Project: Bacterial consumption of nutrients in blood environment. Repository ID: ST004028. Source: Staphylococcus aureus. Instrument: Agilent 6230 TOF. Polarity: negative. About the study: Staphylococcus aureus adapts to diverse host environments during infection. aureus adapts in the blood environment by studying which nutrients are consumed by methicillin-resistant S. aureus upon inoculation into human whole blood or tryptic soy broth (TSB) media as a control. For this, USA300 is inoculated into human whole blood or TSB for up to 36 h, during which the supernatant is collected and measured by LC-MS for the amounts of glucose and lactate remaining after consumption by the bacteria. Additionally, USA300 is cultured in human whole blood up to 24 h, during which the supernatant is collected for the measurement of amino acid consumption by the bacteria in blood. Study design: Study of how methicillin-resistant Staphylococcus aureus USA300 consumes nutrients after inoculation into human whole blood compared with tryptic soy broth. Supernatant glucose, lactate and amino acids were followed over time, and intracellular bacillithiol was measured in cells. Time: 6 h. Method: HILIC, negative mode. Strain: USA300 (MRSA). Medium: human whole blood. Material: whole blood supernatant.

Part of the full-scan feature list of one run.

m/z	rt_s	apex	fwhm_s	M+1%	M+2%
284.944	1164	7.3e3	23	-	-
532.830	1164	6.7e3	16	-	-
258.040	1164	6.6e3	28	-	-
446.874	1165	6.3e3	6	-	-
290.934	1166	1.0e4	9	-	-
190.934	1166	6.3e3	10	-	-
342.994	1167	8.2e3	120	-	-
452.863	1167	6.2e3	10	-	-
128.970	1168	1.4e4	13	-	-
308.921	1169	8.4e3	19	-	-
322.921	1169	7.5e3	73	-	-
522.828	1169	7.0e3	6	-	-
362.882	1170	1.4e4	24	-	-
362.934	1171	8.3e3	8	-	-
318.931	1171	6.7e3	38	-	-
464.846	1171	5.9e3	56	-	-
582.839	1172	6.2e3	15	-	-
211.960	1173	9.0e3	10	-	-
522.835	1174	7.3e3	5	-	-
528.843	1174	6.6e3	36	-	-
231.953	1174	6.5e3	34	-	-
175.967	1175	7.2e3	7	-	-
474.871	1175	6.4e3	26	-	-
414.886	1176	9.2e3	160	-	-
294.947	1176	8.1e3	19	-	-
252.935	1176	6.2e3	15	-	-
290.937	1177	1.0e4	12	-	-
283.002	1177	7.4e3	117	-	-
206.959	1177	6.9e3	42	-	-
395.920	1177	6.1e3	10	-	-
489.886	1178	7.6e3	74	-	-
532.835	1178	6.5e3	29	-	-
196.948	1179	1.1e4	7	-	-
352.915	1179	7.9e3	43	-	-
422.860	1179	5.9e3	82	-	-
155.005	1180	3.4e4	83	-	-
234.917	1180	9.2e3	214	-	-
294.894	1181	7.6e3	17	-	-
498.841	1181	5.9e3	12	-	-
454.859	1182	7.0e3	69	-	-
354.921	1183	8.8e3	18	-	-
205.960	1183	7.5e3	128	-	-
446.873	1183	6.1e3	9	-	-
959.998	1183	6.0e3	75	-	-
136.862	1184	8.0e3	199	-	-
532.830	1184	6.5e3	32	-	-
396.905	1185	6.0e3	9	-	-
290.932	1186	9.5e3	12	-	-
308.922	1187	9.5e3	169	-	-
281.005	1187	9.1e3	7	-	-
289.935	1187	7.8e3	8	-	-
424.888	1187	6.9e3	16	-	-
209.956	1188	1.9e4	19	-	-
490.872	1188	7.6e3	35	-	-
656.875	1188	7.6e3	13	-	-
456.871	1188	6.3e3	71	-	-
544.836	1191	7.1e3	114	-	-
474.876	1191	7.0e3	17	-	-
236.949	1191	6.9e3	60	-	-
524.831	1192	6.2e3	22	-	-
90.132	1193	1.5e4	15	-	-
282.939	1193	1.2e4	167	-	-
252.935	1193	6.8e3	12	-	-
190.933	1193	6.7e3	6	-	-
460.871	1195	7.2e3	35	-	-
374.907	1195	7.2e3	145	-	-
434.868	1195	5.9e3	148	-	-
211.964	1196	8.9e3	9	-	-
454.858	1196	6.8e3	40	-	-
346.908	1198	1.2e4	120	-	-
262.932	1198	1.0e4	14	-	-
352.915	1198	7.5e3	8	-	-
398.906	1198	7.0e3	11	-	-
482.859	1198	6.8e3	19	-	-
468.864	1198	6.6e3	92	-	-
400.900	1198	6.2e3	39	-	-
362.881	1199	1.6e4	18	-	-
362.934	1199	9.6e3	18	-	-
294.893	1199	8.2e3	12	-	-
211.957	1200	9.6e3	4	-	-
470.867	1200	6.8e3	41	-	-
160.974	1201	1.1e4	191	-	-
294.948	1201	7.2e3	14	-	-
231.955	1202	5.9e3	14	-	-
354.925	1203	8.8e3	31	-	-
464.846	1203	6.6e3	69	-	-
276.926	1203	6.5e3	35	-	-
444.889	1204	8.0e3	37	-	-
342.991	1204	7.5e3	9	-	-
424.891	1204	6.4e3	9	-	-
252.935	1206	5.9e3	6	-	-
289.942	1207	9.6e3	113	-	-
354.917	1207	6.8e3	7	-	-
209.959	1209	1.9e4	15	-	-
212.958	1209	1.3e4	30	-	-
466.873	1209	7.8e3	67	-	-
446.878	1209	7.1e3	56	-	-
396.906	1210	6.4e3	14	-	-
452.855	1212	6.9e3	23	-	-
206.957	1212	6.8e3	12	-	-
